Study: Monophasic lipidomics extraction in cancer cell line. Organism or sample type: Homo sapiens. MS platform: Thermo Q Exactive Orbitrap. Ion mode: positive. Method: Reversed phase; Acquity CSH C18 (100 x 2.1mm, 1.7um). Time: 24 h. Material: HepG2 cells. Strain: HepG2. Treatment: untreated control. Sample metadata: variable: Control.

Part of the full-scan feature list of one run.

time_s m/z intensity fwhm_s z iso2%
44 499.9857 7.8e5 5 - -
44 250.8686 7.4e5 3 - -
44 646.7680 7.2e5 3 - -
44 454.8316 6.8e5 4 - -
44 333.9666 5.5e5 4 - -
44 316.8591 5.4e5 4 - -
44 311.9843 5.3e5 4 - -
44 714.7547 5.2e5 3 - -
44 432.2818 4.6e5 8 - -
44 388.2553 4.1e5 7 - -
45 258.9002 3.3e6 5 - -
45 368.0301 2.4e6 6 - -
45 462.8633 2.0e6 4 - -
45 394.8755 1.8e6 4 - -
45 277.1057 1.7e6 6 - -
45 326.8879 1.7e6 5 - -
45 530.8511 1.3e6 4 - -
45 458.0000 1.2e6 4 - -
45 316.8798 9.7e5 3 - -
45 286.9525 9.4e5 4 - -
45 248.8922 7.9e5 4 - -
45 525.9879 6.2e5 3 - -
45 244.9244 6.2e5 4 - -
45 280.0569 5.9e5 3 - -
45 296.0253 5.7e5 3 - -
45 686.1012 4.9e5 9 - -
45 260.8983 4.8e5 4 - -
45 258.0748 4.6e5 4 - -
45 264.8454 4.6e5 4 - -
45 384.8669 4.2e5 3 - -
45 452.8550 4.1e5 3 - -
45 338.8618 3.8e5 3 - -
45 593.9754 3.3e5 3 - -
45 245.9550 3.1e5 4 - -
45 344.2291 2.9e5 4 - -
45 270.8741 2.9e5 3 - -
45 328.8859 2.5e5 4 - -
45 370.0269 2.4e5 4 - -
46 346.0483 1.8e6 6 1 19
46 274.8744 8.8e5 5 - -
